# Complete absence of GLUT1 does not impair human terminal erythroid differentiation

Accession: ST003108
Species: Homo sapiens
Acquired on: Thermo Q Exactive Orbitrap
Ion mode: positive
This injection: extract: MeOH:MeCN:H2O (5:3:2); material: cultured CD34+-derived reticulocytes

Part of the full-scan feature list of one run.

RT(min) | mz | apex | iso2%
3.19 | 695.653 | 5.5e3 | -
3.19 | 227.125 | 5.0e3 | -
3.19 | 782.601 | 4.9e3 | -
3.19 | 768.492 | 1.2e4 | -
3.19 | 171.138 | 6.6e3 | -
3.19 | 158.081 | 4.4e3 | -
3.20 | 851.556 | 5.4e3 | -
3.20 | 559.131 | 5.3e3 | -
3.21 | 778.567 | 5.9e3 | -
3.21 | 203.107 | 5.3e3 | -
3.21 | 90.056 | 5.0e3 | -
3.21 | 227.955 | 4.6e3 | -
3.22 | 955.589 | 5.4e4 | -
3.22 | 716.522 | 4.6e4 | -
3.22 | 383.330 | 4.5e4 | -
3.22 | 950.634 | 4.3e4 | -
3.22 | 371.162 | 1.6e4 | -
3.22 | 259.169 | 1.4e4 | -
3.22 | 902.816 | 7.3e3 | -
3.22 | 301.141 | 7.0e3 | -
3.22 | 355.281 | 5.9e3 | -
3.23 | 431.351 | 2.2e4 | -
3.23 | 453.333 | 1.3e4 | -
3.23 | 433.298 | 6.2e3 | -
3.23 | 491.373 | 6.0e3 | -
3.24 | 163.907 | 5.2e3 | -
3.24 | 284.294 | 5.5e4 | -
3.26 | 532.469 | 5.1e4 | -
3.26 | 510.487 | 4.0e4 | -
3.26 | 482.323 | 2.5e4 | -
3.26 | 492.477 | 1.8e4 | -
3.26 | 232.896 | 1.1e4 | -
3.26 | 811.503 | 8.3e3 | -
3.26 | 117.103 | 5.9e3 | -
3.27 | 772.523 | 4.8e4 | -
3.27 | 310.310 | 3.1e4 | -
3.27 | 717.525 | 2.2e4 | -
3.27 | 794.504 | 2.1e4 | -
3.27 | 805.263 | 1.8e4 | -
3.27 | 504.305 | 1.1e4 | -
3.27 | 252.876 | 1.0e4 | -
3.27 | 277.910 | 7.9e3 | -
3.27 | 193.145 | 7.5e3 | -
3.27 | 769.497 | 6.4e3 | -
3.27 | 611.184 | 5.7e3 | -
3.27 | 770.507 | 5.5e3 | -
3.27 | 200.972 | 5.5e3 | -
3.28 | 776.231 | 1.1e5 | 55
3.28 | 70.066 | 6.9e4 | -
3.28 | 86.080 | 2.6e4 | -
3.28 | 804.262 | 1.9e4 | -
3.28 | 781.186 | 1.6e4 | 52
3.28 | 127.123 | 1.2e4 | -
3.28 | 137.107 | 1.0e4 | -
3.28 | 128.082 | 1.0e4 | -
3.28 | 582.207 | 5.1e3 | -
3.29 | 256.263 | 1.7e5 | -
3.29 | 564.365 | 6.9e3 | -
3.29 | 132.003 | 5.6e3 | -
3.29 | 132.102 | 5.6e3 | -
3.30 | 136.050 | 6.9e3 | -
3.31 | 796.545 | 5.8e3 | -
3.31 | 429.372 | 4.8e3 | -
3.31 | 124.051 | 6.5e4 | -
3.31 | 96.069 | 4.5e4 | -
3.31 | 125.107 | 3.6e4 | -
3.31 | 150.102 | 3.6e4 | -
3.31 | 134.071 | 3.4e4 | -
3.31 | 367.335 | 2.7e4 | -
3.31 | 154.097 | 2.3e4 | -
3.31 | 114.103 | 2.2e4 | -
3.31 | 169.145 | 2.2e4 | -
3.31 | 123.055 | 1.8e4 | -
3.31 | 127.087 | 1.8e4 | -
3.31 | 200.093 | 1.7e4 | -
3.31 | 147.066 | 1.5e4 | -
3.31 | 218.103 | 1.5e4 | -
3.31 | 115.087 | 1.4e4 | -
3.31 | 159.066 | 1.2e4 | -
3.31 | 106.040 | 1.2e4 | -
3.31 | 166.134 | 1.1e4 | -
3.31 | 595.433 | 1.1e4 | -
3.31 | 191.128 | 1.1e4 | -
3.31 | 105.045 | 1.0e4 | -
3.31 | 208.155 | 1.0e4 | -
3.31 | 191.093 | 9.7e3 | -
3.31 | 73.077 | 8.7e3 | -
3.31 | 137.090 | 8.0e3 | -
3.31 | 132.056 | 6.9e3 | -
3.31 | 157.083 | 6.6e3 | -
3.31 | 163.061 | 6.6e3 | -
3.31 | 146.117 | 6.5e3 | -
3.31 | 162.102 | 6.4e3 | -
3.31 | 294.939 | 6.2e3 | -
3.32 | 111.092 | 1.9e5 | 6
3.32 | 126.103 | 1.9e5 | -
3.32 | 87.092 | 1.8e5 | -
3.32 | 112.087 | 1.8e5 | -
3.32 | 97.077 | 1.1e5 | -
3.32 | 128.118 | 9.7e4 | -
3.32 | 153.113 | 9.1e4 | -
3.32 | 95.061 | 8.2e4 | -
3.32 | 99.092 | 5.7e4 | -
3.32 | 109.076 | 5.7e4 | -
3.32 | 151.098 | 5.4e4 | -
3.32 | 138.102 | 5.2e4 | -
3.32 | 138.066 | 5.1e4 | -
3.32 | 113.108 | 4.8e4 | -
3.32 | 155.129 | 4.6e4 | -
3.32 | 167.129 | 4.3e4 | -
3.32 | 140.118 | 3.9e4 | -
3.32 | 71.061 | 3.8e4 | -
3.32 | 74.061 | 3.5e4 | -
3.32 | 72.082 | 3.3e4 | -
3.32 | 152.118 | 3.2e4 | -
3.32 | 108.056 | 2.9e4 | -
3.32 | 72.045 | 2.4e4 | -
3.32 | 194.140 | 2.4e4 | -
3.32 | 177.113 | 2.3e4 | -
3.32 | 101.108 | 2.3e4 | -
3.32 | 179.129 | 2.0e4 | -
3.32 | 100.040 | 1.9e4 | -
3.32 | 192.124 | 1.8e4 | -
3.32 | 181.145 | 1.6e4 | -
3.32 | 84.045 | 1.6e4 | -
3.32 | 82.066 | 1.5e4 | -
3.32 | 139.098 | 1.5e4 | -
3.32 | 75.056 | 1.5e4 | -
3.32 | 86.061 | 1.4e4 | -
3.32 | 142.097 | 1.1e4 | -
3.32 | 142.134 | 1.0e4 | -
3.32 | 79.042 | 9.2e3 | -
3.32 | 130.098 | 8.9e3 | -
3.32 | 74.048 | 8.1e3 | -
3.32 | 100.087 | 7.5e3 | -
3.32 | 131.081 | 7.4e3 | -
3.32 | 82.042 | 6.6e3 | -
3.32 | 149.095 | 6.1e3 | -
3.32 | 204.088 | 6.1e3 | -
3.33 | 90.092 | 1.9e4 | -
3.34 | 96.056 | 5.4e4 | -
3.34 | 112.051 | 2.4e4 | -
3.34 | 79.030 | 1.6e4 | -
3.34 | 178.108 | 1.3e4 | -
3.34 | 133.063 | 9.6e3 | -
3.34 | 127.050 | 8.1e3 | -
3.35 | 163.098 | 1.8e5 | -
3.35 | 123.079 | 1.7e5 | -
3.35 | 122.071 | 1.5e5 | -
3.35 | 98.072 | 1.3e5 | -
3.35 | 110.072 | 1.1e5 | -
3.35 | 137.082 | 6.4e4 | -
3.35 | 120.056 | 5.5e4 | -
3.35 | 161.082 | 5.3e4 | -
3.35 | 68.050 | 5.0e4 | -
3.35 | 148.087 | 4.5e4 | -
3.35 | 121.064 | 3.5e4 | -
3.35 | 107.061 | 3.4e4 | -
3.35 | 149.082 | 3.2e4 | -
3.35 | 135.066 | 2.1e4 | -
3.35 | 123.092 | 2.1e4 | -
3.35 | 111.056 | 2.1e4 | -
3.35 | 165.077 | 2.0e4 | -
3.35 | 84.056 | 2.0e4 | -
3.35 | 197.103 | 1.9e4 | -
3.35 | 115.050 | 1.6e4 | -
3.35 | 202.109 | 1.6e4 | -
3.35 | 180.124 | 1.5e4 | -
3.35 | 117.066 | 1.5e4 | -
3.35 | 177.077 | 1.5e4 | -
3.35 | 94.053 | 1.5e4 | -
3.35 | 139.074 | 1.4e4 | -
3.35 | 167.093 | 1.1e4 | -
3.35 | 103.087 | 1.1e4 | -
3.35 | 153.089 | 9.9e3 | -
3.35 | 150.090 | 9.5e3 | -
3.35 | 97.040 | 9.4e3 | -
3.35 | 174.090 | 9.4e3 | -
3.35 | 150.066 | 9.3e3 | -
3.35 | 121.076 | 9.3e3 | -
3.35 | 352.897 | 9.2e3 | -
3.35 | 111.079 | 9.0e3 | -
3.35 | 86.037 | 8.7e3 | -
3.35 | 193.108 | 8.6e3 | -
3.35 | 108.069 | 8.3e3 | -
3.35 | 93.045 | 7.5e3 | -
3.35 | 139.087 | 7.2e3 | -
3.35 | 178.085 | 6.7e3 | -
3.35 | 119.082 | 6.6e3 | -
3.35 | 89.072 | 6.4e3 | -
3.35 | 168.113 | 5.9e3 | -
3.35 | 195.087 | 5.2e3 | -
3.36 | 136.087 | 1.1e5 | -
3.36 | 152.082 | 3.8e4 | -
3.36 | 135.079 | 3.6e4 | -
3.36 | 160.074 | 2.9e4 | -
3.36 | 175.098 | 2.8e4 | -
3.36 | 84.064 | 2.5e4 | -
3.36 | 76.040 | 2.5e4 | -
3.36 | 773.527 | 2.2e4 | -
3.36 | 127.106 | 1.4e4 | -
3.36 | 154.134 | 1.4e4 | -
3.36 | 129.066 | 1.4e4 | -
3.36 | 336.325 | 1.4e4 | -
3.36 | 190.108 | 1.2e4 | -
3.36 | 176.106 | 1.2e4 | -
3.36 | 173.082 | 1.1e4 | -
3.36 | 156.077 | 1.1e4 | -
3.36 | 164.118 | 9.9e3 | -
3.36 | 795.508 | 9.9e3 | -
3.36 | 114.066 | 9.8e3 | -
3.36 | 142.061 | 8.7e3 | -
3.36 | 196.155 | 8.6e3 | -
3.36 | 139.050 | 7.7e3 | -
3.36 | 128.107 | 6.9e3 | -
3.36 | 206.103 | 6.4e3 | -
3.36 | 220.119 | 6.3e3 | -
3.36 | 154.117 | 6.1e3 | -
3.36 | 90.056 | 6.1e3 | -
3.36 | 227.955 | 5.7e3 | -
3.37 | 971.584 | 2.8e4 | -
3.37 | 966.629 | 2.6e4 | -
3.37 | 133.051 | 6.7e3 | -
3.37 | 146.071 | 5.1e3 | -
3.38 | 316.848 | 8.0e3 | -
3.38 | 212.136 | 6.1e3 | -
3.38 | 82.053 | 1.2e5 | -
3.38 | 750.542 | 8.5e4 | -
3.38 | 188.093 | 9.7e3 | -
3.38 | 132.077 | 6.2e3 | -
3.38 | 483.408 | 6.1e3 | -
3.38 | 464.130 | 4.9e3 | -
3.39 | 284.294 | 1.7e4 | -
3.39 | 354.318 | 8.2e3 | -
3.39 | 355.281 | 6.8e3 | -
3.39 | 480.156 | 5.1e3 | -
3.41 | 754.537 | 1.9e4 | -
3.41 | 135.117 | 4.6e3 | -
3.42 | 362.926 | 7.1e3 | -
3.42 | 212.053 | 5.9e3 | -
3.42 | 149.045 | 5.1e3 | -
3.42 | 824.549 | 4.7e3 | -
3.43 | 955.589 | 2.2e4 | -
3.43 | 950.634 | 1.7e4 | -
3.43 | 98.919 | 7.8e3 | -
3.43 | 485.112 | 6.7e3 | -
3.43 | 213.146 | 6.0e3 | -
3.44 | 755.540 | 9.6e3 | -
3.44 | 198.862 | 6.6e3 | -
3.44 | 800.545 | 6.1e3 | -
3.44 | 270.977 | 5.4e3 | -
3.44 | 150.932 | 4.6e3 | -
3.44 | 496.339 | 1.2e4 | -
3.44 | 385.346 | 9.0e3 | -
3.44 | 119.090 | 6.5e3 | -
3.44 | 774.599 | 6.4e3 | -
3.44 | 284.910 | 5.6e3 | -
3.44 | 121.975 | 5.1e3 | -
3.44 | 908.774 | 4.1e3 | -
3.45 | 298.310 | 1.9e4 | -
3.46 | 132.003 | 6.2e3 | -
3.47 | 123.079 | 1.5e5 | -
3.47 | 82.053 | 1.0e5 | -
3.47 | 698.541 | 8.9e3 | -
3.47 | 277.910 | 7.0e3 | -
3.48 | 578.381 | 1.2e4 | -
3.48 | 774.563 | 8.5e3 | -
3.48 | 770.508 | 7.0e3 | -
3.48 | 196.865 | 6.7e3 | -
3.48 | 600.363 | 6.4e3 | -
3.48 | 540.447 | 5.7e3 | -
3.48 | 457.350 | 5.6e3 | -
3.48 | 142.123 | 5.4e3 | -
3.49 | 536.504 | 6.5e4 | -
3.49 | 764.521 | 6.3e4 | -
3.49 | 776.557 | 5.5e4 | -
3.49 | 790.532 | 5.4e4 | -
3.49 | 786.504 | 3.3e4 | -
3.49 | 808.486 | 1.2e4 | -
3.49 | 712.490 | 1.2e4 | -
3.49 | 734.472 | 6.9e3 | -
3.49 | 747.572 | 6.6e3 | -
3.49 | 243.942 | 5.1e3 | -
3.49 | 439.382 | 4.6e3 | -
3.50 | 558.486 | 1.0e5 | 7
3.50 | 518.493 | 2.4e4 | -
3.50 | 312.326 | 1.4e4 | -
3.50 | 654.514 | 1.2e4 | -
3.50 | 776.519 | 1.0e4 | -
3.50 | 381.329 | 9.3e3 | -
3.50 | 520.355 | 7.8e3 | -
3.50 | 695.653 | 6.2e3 | -
3.50 | 745.591 | 5.9e3 | -
3.50 | 556.173 | 7.4e3 | -
3.50 | 698.254 | 6.5e3 | -
3.50 | 172.152 | 6.1e3 | -
3.50 | 820.620 | 6.0e3 | -
3.50 | 611.185 | 5.6e3 | -
3.51 | 810.526 | 1.3e4 | -
3.51 | 838.558 | 1.0e4 | -
3.51 | 830.552 | 8.9e3 | -
3.51 | 796.580 | 7.3e3 | -
3.51 | 797.551 | 6.9e3 | -
3.52 | 111.092 | 1.5e5 | -
3.52 | 126.103 | 1.5e5 | -
3.52 | 110.072 | 8.0e4 | -
3.52 | 97.077 | 7.4e4 | -
3.52 | 95.061 | 7.4e4 | -
3.52 | 96.056 | 5.8e4 | -
3.52 | 137.082 | 5.5e4 | -
3.52 | 161.082 | 5.0e4 | -
3.52 | 109.076 | 4.8e4 | -
3.52 | 120.056 | 4.6e4 | -
3.52 | 138.103 | 4.6e4 | -
3.52 | 70.066 | 4.1e4 | -
3.52 | 71.061 | 3.6e4 | -
3.52 | 167.129 | 3.5e4 | -
3.52 | 121.064 | 3.4e4 | -
3.52 | 108.056 | 2.6e4 | -
3.52 | 112.051 | 2.2e4 | -
3.52 | 202.109 | 2.1e4 | -
3.52 | 165.077 | 1.9e4 | -
3.52 | 84.056 | 1.9e4 | -
3.52 | 233.115 | 1.7e4 | -
3.52 | 167.093 | 1.6e4 | -
3.52 | 112.064 | 1.5e4 | -
3.52 | 180.124 | 1.3e4 | -
3.52 | 176.106 | 1.1e4 | -
3.52 | 629.195 | 1.1e4 | -
3.52 | 757.554 | 9.9e3 | -
3.52 | 193.145 | 7.7e3 | -
3.52 | 689.531 | 7.1e3 | -
3.52 | 191.093 | 6.9e3 | -
3.52 | 73.077 | 6.7e3 | -
3.52 | 819.601 | 6.6e3 | -
3.52 | 225.196 | 6.0e3 | -
3.52 | 149.045 | 5.3e3 | -
3.53 | 72.069 | 2.2e5 | -
3.53 | 123.079 | 1.3e5 | -
3.53 | 87.092 | 1.1e5 | -
3.53 | 98.072 | 1.1e5 | -
3.53 | 128.118 | 6.1e4 | -
3.53 | 68.050 | 4.0e4 | -
3.53 | 96.069 | 3.4e4 | -
3.53 | 383.331 | 1.3e4 | -
3.53 | 82.066 | 9.5e3 | -
3.53 | 142.134 | 9.3e3 | -
3.53 | 208.156 | 8.4e3 | -
3.53 | 103.087 | 7.6e3 | -
3.53 | 74.048 | 7.0e3 | -
3.53 | 90.056 | 6.7e3 | -
3.53 | 835.601 | 5.8e3 | -
3.53 | 101.035 | 5.8e3 | -
3.53 | 223.180 | 5.7e3 | -
3.53 | 142.061 | 5.4e3 | -
3.53 | 178.086 | 4.9e3 | -
3.54 | 415.357 | 1.1e4 | -
3.54 | 774.600 | 7.9e3 | -
3.54 | 809.653 | 6.7e3 | -
3.54 | 834.653 | 6.7e3 | -
3.54 | 777.523 | 5.4e3 | -
3.55 | 241.141 | 8.7e3 | -
3.55 | 132.102 | 6.5e3 | -
3.55 | 385.178 | 6.4e3 | -
3.55 | 227.125 | 5.5e3 | -
3.56 | 255.058 | 1.2e4 | -
3.56 | 527.392 | 1.2e4 | -
3.56 | 522.436 | 1.2e4 | -
3.57 | 483.365 | 2.0e4 | -
3.57 | 185.061 | 1.4e4 | -
3.57 | 401.341 | 9.0e3 | -
3.57 | 387.325 | 1.2e4 | -
3.58 | 429.240 | 6.5e4 | -
3.58 | 279.159 | 4.0e4 | -
3.58 | 803.541 | 3.6e4 | -
3.58 | 138.906 | 1.7e4 | -
3.58 | 340.357 | 1.6e4 | -
3.58 | 531.390 | 1.5e4 | -
3.58 | 167.034 | 1.1e4 | -
3.58 | 71.086 | 1.0e4 | -
3.58 | 198.862 | 7.0e3 | -
3.58 | 559.131 | 6.0e3 | -
3.58 | 131.082 | 5.6e3 | -
3.59 | 140.118 | 3.2e4 | -
3.59 | 150.103 | 3.2e4 | -
3.59 | 152.118 | 2.8e4 | -
3.59 | 125.108 | 2.8e4 | -
3.59 | 194.140 | 2.2e4 | -
3.59 | 366.373 | 2.1e4 | -
3.59 | 192.124 | 1.6e4 | -
3.59 | 439.339 | 1.6e4 | -
3.59 | 154.134 | 1.4e4 | -
3.59 | 181.145 | 1.4e4 | -
3.59 | 166.134 | 1.3e4 | -
3.59 | 112.095 | 1.2e4 | -
3.59 | 121.076 | 9.0e3 | -
3.59 | 190.050 | 8.0e3 | -
3.59 | 306.819 | 6.6e3 | -
3.60 | 197.103 | 1.8e4 | -
3.60 | 150.066 | 8.6e3 | -
